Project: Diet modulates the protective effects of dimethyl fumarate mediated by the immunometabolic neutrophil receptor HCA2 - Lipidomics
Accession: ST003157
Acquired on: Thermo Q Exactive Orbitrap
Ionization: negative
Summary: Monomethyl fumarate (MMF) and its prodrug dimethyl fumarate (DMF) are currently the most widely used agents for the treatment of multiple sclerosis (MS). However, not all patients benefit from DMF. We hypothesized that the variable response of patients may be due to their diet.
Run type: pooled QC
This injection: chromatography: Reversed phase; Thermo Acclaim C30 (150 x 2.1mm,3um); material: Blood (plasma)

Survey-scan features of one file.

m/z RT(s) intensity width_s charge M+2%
774.5465 664 6.0e5 23 - -
1639.2392 664 3.0e5 16 - -
267.0921 667 7.1e5 13 - -
266.8692 667 6.7e5 13 3 -
2375.7499 667 4.2e5 16 1 76
404.2983 667 3.4e5 13 - -
872.6049 667 3.0e5 13 1 -
404.0476 667 2.8e5 16 - -
1660.2045 667 2.7e5 13 - -
266.9721 667 2.6e5 13 - -
279.2327 667 2.6e5 16 - -
944.5712 667 2.5e5 26 - -
2415.7787 667 2.5e5 16 1 96
1129.5926 667 2.2e5 26 - -
2391.7471 667 2.2e5 19 1 -
584.5255 671 6.2e5 13 - -
847.5842 671 5.9e5 30 1 -
912.5933 671 5.8e5 33 - -
1606.1558 671 5.5e5 22 1 -
830.4423 671 3.7e5 19 - -
838.5568 671 2.8e5 30 - -
699.4963 671 2.6e5 16 - -
2418.7525 671 1.9e5 19 1 -
274.5341 671 1.4e5 16 - -
274.6457 671 1.1e5 16 - -
850.5631 674 5.0e5 16 1 39
1528.1280 674 3.3e5 23 - -
438.0981 674 2.6e5 12 - -
1633.1889 674 2.6e5 20 1 -
960.5491 674 2.3e5 30 - -
862.5971 677 7.8e5 20 - -
2537.7373 677 6.7e5 20 1 -
758.5353 677 3.0e5 13 - -
1604.1833 677 1.8e5 16 - -
1649.1596 680 7.3e5 16 1 -
1391.9270 680 3.1e5 13 - -
827.5641 680 2.4e5 25 - -
2434.7400 680 1.8e5 23 - -
1628.1958 680 1.4e5 23 - -
1702.1632 680 1.3e5 14 - -
945.5727 680 1.2e5 14 - -
902.5171 683 6.1e5 14 1 -
931.5529 683 5.4e5 17 - -
1689.1054 683 5.3e5 14 1 -
1717.1430 683 3.4e5 14 - -
2605.7250 683 2.8e5 16 1 -
1776.1595 683 2.0e5 23 1 -
2673.7094 683 1.7e5 14 1 100
1742.1377 683 1.7e5 17 1 -
1766.1824 683 1.4e5 14 1 -
1028.5382 683 1.3e5 14 - -
1835.1684 683 1.2e5 14 - -
1677.1496 683 1.0e5 14 - -
1837.1252 683 9.7e4 17 - -
914.5568 683 7.8e4 17 - -
1888.1333 687 4.5e5 20 1 60
888.5506 687 3.6e5 14 - -
1956.1224 687 3.0e5 14 1 52
980.5851 687 2.0e5 17 1 -
793.6222 687 1.5e5 14 - -
2742.6977 687 1.4e5 14 - -
1726.1440 687 1.4e5 17 1 -
582.5474 687 1.2e5 14 - -
1810.1215 687 1.0e5 14 - -
1769.1462 687 9.5e4 17 1 -
1844.1479 687 9.1e4 14 1 -
1535.8658 687 7.9e4 14 - -
1170.5318 691 5.2e5 14 1 -
1618.9448 691 2.7e5 12 1 -
990.5712 691 2.6e5 17 1 -
956.5393 691 2.5e5 14 - -
872.5662 691 2.3e5 37 1 -
815.6336 691 2.0e5 14 - -
1058.5564 691 1.6e5 14 - -
1048.5700 691 1.6e5 14 - -
921.6308 691 1.5e5 14 - -
940.5600 691 1.5e5 27 - -
1116.5605 691 1.4e5 14 - -
1051.5409 691 1.2e5 14 - -
1026.5336 691 9.3e4 24 - -
762.5673 694 6.7e5 21 1 -
792.5796 694 6.0e5 17 1 -
869.6114 694 5.9e5 21 - -
879.6618 694 4.7e5 17 - -
789.6155 694 4.5e5 12 1 -
1596.1226 694 3.6e5 19 - -
908.5989 694 2.9e5 12 - -
1664.1072 694 2.5e5 12 - -
769.5592 694 2.1e5 13 - -
1734.1897 697 7.8e5 13 1 -
878.5162 697 7.8e5 13 - -
1528.1328 697 5.5e5 13 1 -
361.1637 697 4.8e5 124 - -
946.5024 697 4.6e5 13 - -
1802.1792 697 4.1e5 16 1 -
1152.5598 697 3.4e5 26 1 -
780.5927 697 2.7e5 17 - -
1870.1656 697 2.5e5 13 1 -
890.6289 697 1.6e5 13 - -
1938.1534 697 1.2e5 20 1 -
